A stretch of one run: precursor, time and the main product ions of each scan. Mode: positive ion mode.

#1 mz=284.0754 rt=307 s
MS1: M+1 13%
264.9557: 50, 247.3045: 50, 232.1679: 50, 208.1748: 100, 200.8613: 50, 193.8469: 43, 192.7898: 43, 189.8429: 43, 189.2160: 43, 189.0421: 43, 187.7747: 43, 187.0897: 43, 186.9379: 43, 185.0118: 100, 183.0119: 50, 155.9730: 50, 154.9094: 50, 145.0336: 50, 144.8339: 50, 118.8513: 50, 102.0892: 50, 98.0365: 50, 96.9292: 50, 94.9347: 50, 91.8800: 50, 82.9992: 50, 73.0568: 50, 66.0535: 50

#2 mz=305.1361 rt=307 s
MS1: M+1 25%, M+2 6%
270.1023: 34, 260.1010: 17, 259.1318: 17, 252.0924: 17, 244.1256: 51, 243.1319: 68, 242.0922: 34, 241.1157: 17, 232.1273: 34, 231.1070: 34, 226.1030: 34, 217.0867: 17, 214.1070: 34, 213.0472: 17, 200.0873: 34, 199.0926: 34, 186.1202: 17, 156.0889: 17, 152.0766: 17, 150.0574: 100, 131.0926: 17, 124.0800: 17, 120.0571: 17, 112.0894: 51, 110.0750: 68, 95.0621: 68, 94.0644: 17, 83.0594: 34

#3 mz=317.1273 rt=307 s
301.1727: 9, 243.1276: 9, 229.2818: 7, 228.0598: 7, 227.2435: 7, 225.9234: 7, 225.1741: 9, 222.9988: 7, 222.2041: 7, 221.9193: 17, 220.1350: 7, 218.7901: 7, 216.0113: 7, 214.1049: 7, 213.9240: 7, 212.2275: 7, 209.9040: 7, 204.1291: 17, 202.9541: 7, 202.1241: 7, 186.9782: 9, 178.8814: 100, 176.8795: 35, 156.0766: 17, 147.0921: 9, 138.8969: 9, 136.9444: 17, 62.0665: 9

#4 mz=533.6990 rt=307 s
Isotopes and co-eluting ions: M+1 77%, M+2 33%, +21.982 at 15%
468.7317: 33, 448.9038: 33, 442.1080: 33, 410.4738: 33, 376.6516: 29, 373.8284: 29, 372.8292: 29, 369.9232: 29, 368.1386: 29, 336.8786: 33, 331.8239: 33, 316.7965: 67, 298.8164: 33, 293.8810: 33, 292.8628: 33, 272.9786: 33, 249.8793: 33, 237.8924: 33, 211.9430: 33, 178.8814: 67, 176.8833: 100, 170.0718: 33, 161.0278: 33, 142.9912: 33, 136.9428: 33, 59.9001: 33, 58.0514: 29, 47.9599: 33

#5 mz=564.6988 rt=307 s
529.8636: 50, 510.8886: 50, 430.1980: 43, 429.1900: 43, 424.0434: 43, 423.2422: 43, 422.9271: 43, 420.7709: 43, 419.1782: 43, 416.9225: 43, 416.7446: 43, 416.2169: 43, 411.1033: 43, 377.1645: 43, 375.2400: 43, 374.0703: 43, 334.1063: 50, 324.0035: 50, 270.7055: 50, 228.7820: 50, 200.9311: 50, 176.8777: 100, 139.9141: 50, 128.9693: 50, 99.0871: 50, 72.8899: 100, 56.9039: 50, 48.0047: 50

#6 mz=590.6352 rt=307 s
590.6426: 9, 510.6758: 9, 506.6884: 9, 473.9950: 9, 454.7170: 9, 452.7083: 27, 436.7404: 18, 435.4139: 9, 432.8576: 18, 414.8618: 9, 394.8708: 9, 353.7506: 8, 351.8131: 8, 350.9069: 18, 340.3932: 9, 334.8851: 45, 330.8467: 9, 316.8015: 18, 314.8010: 18, 305.9941: 9, 294.9493: 18, 268.2531: 9, 239.9931: 9, 178.8738: 9, 176.8795: 100, 159.0419: 9, 136.9444: 9, 94.9388: 9

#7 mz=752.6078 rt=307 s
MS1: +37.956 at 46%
690.5948: 67, 646.6155: 67, 610.6360: 67, 592.6253: 100, 590.6358: 100, 544.4621: 33, 512.7773: 67, 501.2839: 33, 494.7604: 33, 489.5195: 33, 456.8232: 33, 452.7652: 100, 449.3595: 33, 396.8085: 33, 394.8289: 33, 360.8167: 33, 358.7321: 33, 336.7677: 33, 319.6922: 33, 314.9482: 67, 301.9219: 33, 213.9034: 33, 208.7531: 33, 193.8899: 33, 188.9126: 33, 178.8795: 33, 176.8851: 67, 44.0059: 33

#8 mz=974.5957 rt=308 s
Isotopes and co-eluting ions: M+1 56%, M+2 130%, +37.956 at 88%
790.6041: 75, 788.5901: 100, 746.5931: 100, 744.5670: 75, 737.5391: 50, 730.5255: 25, 729.5458: 25, 728.5289: 100, 692.5942: 25, 682.0458: 25, 659.3896: 25, 646.5870: 50, 610.6465: 25, 601.3574: 25, 592.6253: 25, 585.4013: 25, 577.6742: 25, 577.4750: 25, 546.0701: 50, 528.3023: 25, 485.2906: 25, 460.3655: 25, 409.7652: 25, 380.1015: 25, 362.1019: 25, 230.9062: 25, 180.1769: 25, 138.1823: 25

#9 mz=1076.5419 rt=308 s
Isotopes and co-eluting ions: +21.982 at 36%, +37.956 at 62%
890.5036: 67, 830.5409: 100, 828.4847: 100, 800.4980: 67, 799.5123: 100, 788.6019: 33, 786.5550: 67, 784.5461: 67, 780.5008: 33, 746.5739: 33, 744.5631: 33, 732.9966: 33, 728.5630: 67, 700.8368: 33, 686.4167: 33, 619.2476: 33, 607.2201: 33, 502.9939: 33, 467.6552: 33, 398.1254: 33, 392.3670: 33, 321.0078: 33, 291.8824: 33, 246.2602: 33, 176.8814: 33, 120.0324: 33, 108.9587: 33, 83.0696: 33

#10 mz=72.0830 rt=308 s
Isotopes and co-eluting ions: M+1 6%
72.0799: 20, 69.0951: 17, 68.1916: 17, 66.7406: 17, 65.5553: 17, 65.4438: 17, 63.5276: 17, 62.7726: 17, 62.0001: 17, 61.6244: 17, 61.5009: 17, 60.9928: 17, 59.1271: 17, 58.9878: 17, 58.8659: 17, 58.1971: 17, 57.9989: 17, 57.6228: 17, 57.1852: 17, 57.0588: 60, 56.0516: 40, 55.0575: 40, 51.9979: 17, 49.6654: 20, 48.9254: 17, 42.2524: 20, 42.0362: 100, 40.9517: 17

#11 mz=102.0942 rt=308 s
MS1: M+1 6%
102.0978: 5, 98.9696: 3, 72.0465: 5, 69.9682: 2, 67.0579: 2, 64.0968: 2, 62.0167: 2, 61.0103: 3, 60.0275: 2, 59.0753: 16, 58.0664: 100, 57.8973: 2, 57.0439: 3, 56.0526: 5, 55.0711: 2, 53.0142: 2, 50.9252: 2, 49.9521: 2, 48.9578: 2, 47.8977: 2, 46.9964: 3, 45.9379: 2, 44.9837: 2, 44.0507: 3, 43.0546: 8, 42.9173: 3, 42.0344: 14, 41.0408: 8

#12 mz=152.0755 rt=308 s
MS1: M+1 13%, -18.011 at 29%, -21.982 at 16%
142.9375: 25, 134.0587: 50, 124.0754: 25, 109.0542: 25, 107.0731: 100, 106.0706: 50, 93.9173: 21, 92.9379: 21, 88.9019: 21, 85.9793: 21, 81.0594: 21, 80.0516: 21, 79.0601: 25, 78.0350: 21, 77.8898: 21, 77.0425: 25, 75.9841: 21, 67.9249: 21, 66.0569: 21, 63.0067: 75, 59.9349: 21, 59.0483: 25, 58.0653: 25, 48.9883: 21, 47.0032: 21, 43.0269: 21, 41.9733: 21, 41.0651: 21

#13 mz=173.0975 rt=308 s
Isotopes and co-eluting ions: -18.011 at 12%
145.0573: 4, 128.0707: 4, 120.0910: 3, 116.0777: 7, 114.8741: 4, 112.9242: 4, 112.0285: 3, 109.9453: 3, 108.9676: 3, 95.0662: 4, 83.0505: 4, 75.0584: 3, 73.9448: 3, 72.9271: 3, 70.9000: 3, 70.0670: 100, 68.0489: 4, 63.8944: 3, 60.9445: 3, 59.0536: 3, 58.0289: 4, 56.0537: 3, 54.8918: 3, 52.9446: 3, 51.9087: 3, 46.9810: 3, 46.0294: 3, 44.0544: 3

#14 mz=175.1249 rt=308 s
147.0581: 4, 141.1386: 4, 130.1001: 4, 116.0747: 4, 98.9766: 8, 98.0601: 4, 84.0396: 4, 83.8966: 3, 77.9010: 3, 76.9525: 3, 75.0632: 4, 74.0064: 8, 73.0292: 3, 72.0871: 8, 71.0716: 3, 70.0658: 100, 68.9994: 3, 67.0625: 3, 63.0312: 4, 62.0620: 3, 61.0400: 3, 60.0569: 4, 59.0893: 3, 58.0642: 3, 48.9165: 3, 44.9771: 3, 41.9724: 3, 41.0390: 4

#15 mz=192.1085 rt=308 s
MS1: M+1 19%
192.1113: 95, 177.0815: 28, 176.0693: 7, 162.0388: 7, 148.1218: 7, 147.1075: 100, 146.0985: 65, 141.1286: 6, 135.8939: 6, 131.9872: 6, 130.9945: 6, 119.0751: 21, 118.0712: 7, 99.9802: 7, 89.8692: 6, 85.0695: 6, 84.0460: 6, 83.1107: 7, 82.0405: 6, 80.1007: 6, 72.9475: 6, 71.9249: 6, 68.8850: 6, 64.0844: 6, 62.0620: 6, 60.0656: 6, 55.0659: 6, 41.9870: 6

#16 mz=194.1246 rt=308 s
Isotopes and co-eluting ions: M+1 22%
194.1249: 17, 192.1113: 17, 151.0697: 15, 150.0367: 15, 149.0760: 17, 148.0380: 17, 147.8739: 15, 147.1092: 15, 145.0015: 15, 144.8746: 15, 143.9693: 15, 139.0842: 15, 138.9185: 15, 138.0932: 15, 137.9462: 15, 136.1168: 15, 135.9808: 15, 135.0483: 100, 134.0636: 17, 132.9578: 17, 120.0494: 17, 109.0938: 17, 107.0499: 69, 102.1375: 17, 77.0388: 17, 70.0493: 17, 65.8983: 17, 58.0685: 17

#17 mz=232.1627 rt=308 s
214.0474: 25, 188.0213: 11, 186.0915: 11, 184.7863: 11, 184.1564: 11, 183.0519: 11, 176.8702: 12, 175.0005: 11, 174.2169: 11, 171.1328: 11, 168.9630: 11, 167.9488: 11, 167.1884: 11, 164.0541: 11, 161.8278: 11, 159.0987: 11, 158.1305: 12, 157.1001: 11, 156.0503: 11, 154.0902: 11, 153.9664: 11, 150.1779: 11, 149.1807: 12, 148.9130: 12, 95.0607: 12, 88.0822: 12, 85.0293: 100, 57.0376: 12

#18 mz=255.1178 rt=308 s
214.0063: 8, 205.9907: 8, 199.9363: 8, 195.0954: 8, 194.7794: 7, 194.0642: 8, 192.1815: 7, 185.1590: 7, 180.1732: 7, 180.0468: 7, 178.0628: 8, 177.1881: 7, 176.8815: 8, 176.1532: 7, 175.1270: 7, 174.8333: 7, 156.0872: 17, 124.9881: 8, 123.0615: 8, 110.0736: 100, 98.9780: 17, 95.0621: 17, 85.0293: 8, 70.0670: 17, 66.0786: 8, 62.0620: 8, 55.0544: 8, 40.9625: 8

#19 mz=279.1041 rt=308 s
201.0546: 13, 178.8795: 8, 158.0704: 3, 149.0280: 100, 121.0323: 3, 57.0715: 14

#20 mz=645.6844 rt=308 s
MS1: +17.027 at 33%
615.6718: 20, 610.6848: 20, 598.5934: 20, 590.5814: 20, 547.5491: 20, 530.5304: 20, 525.5539: 20, 512.6628: 20, 472.2069: 17, 415.3401: 17, 412.7807: 17, 409.3387: 17, 403.9146: 17, 402.8363: 17, 395.1949: 20, 388.6761: 20, 384.2943: 20, 348.9432: 20, 334.0704: 20, 279.1126: 20, 269.7930: 20, 243.0948: 20, 226.7565: 20, 201.0467: 20, 193.9800: 20, 176.8908: 20, 149.0280: 100, 106.8972: 20

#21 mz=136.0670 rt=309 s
136.0660: 65, 119.0398: 100, 118.0621: 4, 109.0175: 8, 107.0557: 8, 95.0635: 4, 94.0385: 8, 92.0256: 8, 91.0548: 17, 82.0405: 4, 80.0541: 4, 78.0065: 4, 77.0401: 4, 75.0839: 4, 74.0306: 4, 73.0100: 4, 72.0859: 8, 67.0302: 8, 65.0375: 8, 58.0675: 12, 57.0588: 4, 55.0565: 12, 53.9959: 4, 44.9837: 4, 43.0408: 4, 42.0298: 4, 41.0093: 4, 40.0190: 8

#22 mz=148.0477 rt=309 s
136.0627: 4, 133.0226: 4, 120.0186: 4, 102.0027: 15, 92.0243: 4, 88.0229: 15, 74.0089: 100, 61.0081: 4, 58.0653: 8, 46.9974: 17, 44.9818: 6

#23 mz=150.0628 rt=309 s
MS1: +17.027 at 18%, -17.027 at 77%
133.0372: 3, 87.0302: 7, 85.0280: 3, 84.0486: 3, 76.0037: 5, 74.0270: 7, 72.0036: 3, 61.0125: 100, 56.0516: 62, 44.9827: 3

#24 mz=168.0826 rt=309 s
124.0895: 9, 109.0688: 14, 107.0644: 10, 97.0787: 10, 95.0635: 100, 83.0607: 7, 82.0545: 10, 81.0443: 2, 80.0504: 3, 68.0501: 20, 56.0495: 4, 41.0390: 6

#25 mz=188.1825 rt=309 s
171.1586: 7, 170.0682: 21, 152.0593: 28, 150.0918: 7, 143.1274: 7, 140.0654: 14, 139.0494: 28, 124.0895: 14, 114.0996: 14, 112.1148: 14, 109.0630: 14, 107.0673: 14, 100.0758: 21, 99.0353: 7, 97.0787: 14, 95.0648: 100, 86.0171: 7, 84.0834: 21, 83.0633: 21, 82.0532: 7, 81.0430: 7, 80.0541: 7, 72.0823: 45, 68.0559: 7, 65.0386: 14, 60.0438: 7, 58.9921: 7, 58.0664: 28

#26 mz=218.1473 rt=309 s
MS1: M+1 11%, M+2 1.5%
218.1503: 2, 159.0686: 100, 155.0687: 2, 145.0776: 4, 144.1009: 2, 141.0652: 2, 130.0617: 2, 115.0473: 10, 113.0647: 42, 98.9766: 4, 88.9218: 2, 87.0459: 20, 86.0940: 2, 85.0306: 68, 84.0847: 2, 73.0676: 2, 72.0823: 4, 69.0332: 6, 60.0830: 10, 57.0344: 4, 45.0336: 6, 43.0205: 6

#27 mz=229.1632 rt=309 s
229.1670: 67, 174.1149: 29, 171.1347: 29, 167.8869: 29, 166.8687: 29, 164.0235: 29, 163.2073: 29, 160.9565: 29, 159.0703: 67, 158.1199: 29, 157.0808: 33, 155.9590: 29, 153.0800: 29, 152.9305: 29, 146.9252: 33, 146.0611: 33, 142.0919: 100, 124.0785: 33, 115.0157: 33, 113.0632: 33, 112.0806: 33, 111.0770: 67, 110.0795: 33, 99.0004: 33, 85.0280: 33, 83.0556: 33, 70.0670: 100, 58.0664: 33

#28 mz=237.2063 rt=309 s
233.8069: 12, 189.0808: 10, 187.0052: 10, 182.1745: 10, 181.1725: 10, 180.1279: 10, 179.0356: 10, 178.8814: 10, 176.8852: 24, 175.0768: 12, 173.8368: 10, 172.9134: 10, 172.1012: 10, 170.9178: 10, 169.1092: 10, 167.0939: 10, 164.9138: 10, 163.0530: 10, 161.2027: 10, 155.8484: 10, 135.0842: 12, 132.0535: 12, 125.0761: 100, 108.0511: 12, 96.9306: 12, 94.9320: 24, 80.0567: 12, 72.0286: 12

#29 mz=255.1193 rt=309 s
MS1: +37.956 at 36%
238.1028: 25, 228.0005: 25, 210.0547: 25, 189.9552: 21, 187.7767: 21, 185.8922: 21, 185.0768: 21, 183.2250: 50, 183.1204: 21, 181.2179: 21, 180.8208: 21, 179.2161: 21, 178.0666: 21, 175.1047: 21, 174.1427: 21, 173.9091: 21, 170.1745: 21, 170.0499: 21, 167.0921: 25, 156.0749: 25, 126.0667: 25, 123.0615: 50, 110.0780: 100, 98.9752: 25, 97.9474: 25, 81.0392: 25, 49.0601: 21, 44.9253: 21

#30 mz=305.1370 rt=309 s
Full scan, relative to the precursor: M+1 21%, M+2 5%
270.1047: 80, 261.1492: 40, 260.1917: 40, 244.1169: 40, 243.1408: 40, 242.0988: 40, 232.1145: 60, 226.1073: 60, 215.0891: 20, 214.1009: 40, 202.1122: 20, 200.0834: 40, 199.0966: 20, 197.0810: 20, 170.0553: 20, 159.1147: 20, 156.0801: 40, 150.0591: 100, 140.0754: 40, 124.0785: 40, 122.0704: 20, 121.0585: 20, 120.0586: 20, 112.0895: 80, 110.0736: 100, 95.0662: 20, 83.0607: 40, 69.0718: 20

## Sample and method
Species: Homo sapiens
Mass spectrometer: ABI Sciex 6600 TripleTOF
Genotype: wild type
Strain: MCF-7
Material: breast cancer cells
Sample: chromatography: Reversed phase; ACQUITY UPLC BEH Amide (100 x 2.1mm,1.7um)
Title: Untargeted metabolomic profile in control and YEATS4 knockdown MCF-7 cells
